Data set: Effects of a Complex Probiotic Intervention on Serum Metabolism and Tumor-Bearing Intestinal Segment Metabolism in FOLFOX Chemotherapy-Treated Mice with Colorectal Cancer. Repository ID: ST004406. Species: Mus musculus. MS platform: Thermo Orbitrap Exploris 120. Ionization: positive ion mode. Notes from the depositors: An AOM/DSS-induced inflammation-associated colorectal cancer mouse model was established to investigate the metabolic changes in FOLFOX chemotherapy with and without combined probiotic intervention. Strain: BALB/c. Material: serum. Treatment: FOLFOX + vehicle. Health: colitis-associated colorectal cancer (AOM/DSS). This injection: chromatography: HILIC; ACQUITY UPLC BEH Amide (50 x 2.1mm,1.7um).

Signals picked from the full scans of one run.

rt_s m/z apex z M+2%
129 374.290 9.9e4 - -
129 202.107 8.0e4 - -
129 187.047 6.8e4 - -
129 183.077 5.5e4 - -
129 198.062 2.4e5 - -
129 500.277 2.4e5 - -
129 382.259 2.4e5 - -
129 510.320 1.9e5 - -
129 600.331 1.3e5 - -
129 113.046 1.0e5 - -
129 344.243 1.0e5 - -
129 172.083 9.5e4 - -
130 413.349 6.8e5 - -
130 273.048 5.7e5 - -
130 257.074 3.1e5 - -
130 274.201 2.1e5 - -
130 139.048 2.0e5 - -
130 101.107 8.7e4 - -
130 103.050 5.1e4 - -
131 360.275 2.3e6 1 -
131 486.379 2.4e5 - -
131 426.285 1.4e5 - -
131 284.186 8.6e4 - -
131 358.259 1.9e6 1 -
131 609.364 8.0e5 - -
131 426.322 4.6e5 1 -
131 149.019 4.3e5 - -
131 202.039 2.9e5 - -
131 306.172 2.9e5 - -
131 184.028 2.9e5 - -
131 164.993 2.7e5 - -
131 203.023 2.6e5 - -
131 225.055 1.8e5 - -
131 209.077 1.3e5 - -
131 247.013 1.3e5 - -
131 269.031 1.1e5 - -
131 150.064 1.0e5 - -
131 355.263 1.0e5 - -
131 373.274 9.3e4 - -
131 264.040 6.2e4 - -
132 534.319 1.5e6 1 -
132 538.351 6.0e5 1 -
132 99.092 2.6e5 - -
132 332.218 1.2e5 - -
132 342.228 1.0e5 - -
132 259.115 1.0e5 - -
132 372.275 9.4e4 - -
132 199.064 8.0e4 - -
132 550.292 6.1e4 - -
133 512.335 1.7e6 1 5
133 113.107 7.2e4 - -
134 536.335 1.7e6 1 -
134 760.462 2.8e5 2 -
134 782.475 2.7e5 2 -
134 356.243 1.4e5 - -
134 458.348 1.1e5 - -
134 88.112 6.4e4 - -
134 134.118 5.0e4 - -
134 185.071 4.8e4 - -
134 180.102 5.1e5 - -
134 146.027 3.4e5 - -
134 198.113 8.2e4 - -
135 330.228 1.1e6 1 -
135 318.210 2.9e5 - -
135 510.320 1.5e5 - -
135 131.082 1.4e5 - -
135 407.229 4.7e4 - -
136 130.098 9.5e5 1 -
136 160.133 4.0e5 - -
136 542.338 2.4e5 3 -
136 527.661 2.1e5 3 -
136 272.186 1.3e5 - -
136 512.986 1.2e5 3 -
136 114.128 9.6e4 - -
136 552.330 5.5e4 - -
136 250.107 5.2e4 - -
136 220.137 3.0e6 1 -
136 266.075 2.0e6 1 -
136 282.049 1.9e6 1 7
136 203.110 9.6e5 - -
136 97.040 5.5e5 - -
136 316.194 5.4e5 - -
136 267.059 5.3e5 - -
136 102.066 3.5e5 - -
136 128.082 2.6e5 - -
136 509.161 2.5e5 - -
136 571.687 2.5e5 3 -
136 557.012 2.5e5 3 -
136 804.488 2.3e5 2 -
136 826.501 1.6e5 2 -
136 172.097 1.6e5 - -
136 602.346 1.6e5 - -
136 283.033 1.6e5 - -
136 357.152 1.3e5 - -
136 430.316 1.2e5 - -
136 305.015 1.1e5 - -
136 867.672 1.1e5 - -
136 245.077 1.0e5 - -
136 289.041 9.6e4 - -
136 206.118 9.1e4 - -
136 85.029 8.1e4 - -
136 389.992 7.2e4 - -
136 432.333 7.2e4 - -
136 123.075 6.4e4 - -
136 128.107 5.8e4 - -
136 367.026 5.6e4 - -
136 256.264 4.5e4 - -
136 151.123 4.4e4 - -
137 402.285 1.3e6 1 -
137 400.270 4.7e5 - -
137 144.066 3.5e5 - -
137 474.225 2.5e5 - -
137 87.055 2.2e5 - -
137 152.071 2.1e5 - -
137 586.363 1.4e5 3 -
137 343.045 8.5e4 - -
137 346.020 6.7e4 - -
138 332.243 2.3e6 1 -
138 81.045 3.4e5 - -
138 328.212 1.8e5 - -
138 150.078 9.7e4 - -
138 624.375 8.9e4 - -
138 176.038 5.5e4 - -
138 120.056 5.4e4 - -
139 190.086 6.4e5 - -
139 848.514 9.9e4 2 -
139 118.123 8.6e4 - -
139 870.527 7.2e4 2 -
139 158.118 5.6e4 - -
139 119.064 5.1e4 - -
139 207.113 1.3e6 1 -
139 169.061 3.1e5 - -
139 359.229 2.9e5 - -
139 285.131 2.6e5 - -
139 236.165 1.1e5 - -
139 295.108 9.6e4 - -
139 212.992 7.8e4 - -
139 301.105 7.4e4 - -
139 602.391 5.5e4 - -
140 70.029 3.6e5 - -
140 258.109 2.9e5 - -
140 218.092 1.5e5 - -
140 398.254 1.3e5 - -
140 478.198 1.2e5 1 -
140 600.375 1.2e5 - -
140 892.540 5.0e4 2 -
141 108.056 2.8e6 - -
141 160.076 6.8e5 - -
141 129.102 4.2e5 - -
141 177.102 3.2e5 - -
141 87.092 2.4e5 - -
141 601.038 9.7e4 3 -
141 250.038 9.5e4 - -
141 216.077 7.5e4 - -
141 204.077 6.1e4 - -
141 254.994 6.0e4 - -
141 241.105 4.9e4 - -
142 258.170 3.8e5 - -
142 316.212 2.3e5 - -
142 146.118 2.2e5 - -
142 292.949 1.1e5 - -
142 412.267 9.9e4 - -
142 276.975 8.8e4 - -
142 174.067 8.2e4 - -
142 615.714 6.7e4 3 -
142 156.102 6.3e4 - -
142 630.389 5.9e4 - -
142 203.093 5.3e4 - -
142 133.076 4.6e4 - -
143 130.098 1.3e6 1 -
143 70.065 4.5e5 - -
143 85.076 4.2e5 - -
143 263.139 3.1e5 - -
143 112.087 2.7e5 - -
143 402.285 1.6e5 - -
143 176.082 1.6e5 - -
143 139.098 8.3e4 - -
143 186.076 7.3e4 - -
143 280.154 2.2e6 - -
143 260.053 4.7e5 1 7
143 414.231 6.6e4 - -
144 290.179 2.7e5 - -
144 204.087 2.6e5 - -
144 222.097 8.7e4 - -
144 546.327 6.8e4 - -
144 404.301 6.3e4 - -
144 123.941 5.6e4 - -
144 142.061 5.4e4 - -
144 645.065 5.3e4 - -
145 244.079 9.1e5 1 -
145 173.128 7.1e5 1 -
145 175.087 3.9e5 1 -
145 192.113 3.0e5 - -
145 188.092 2.9e5 - -
145 210.074 2.7e5 - -
145 184.073 2.5e5 - -
145 176.147 1.9e5 - -
145 172.063 1.7e5 - -
145 245.100 1.4e5 - -
145 179.118 1.0e5 - -
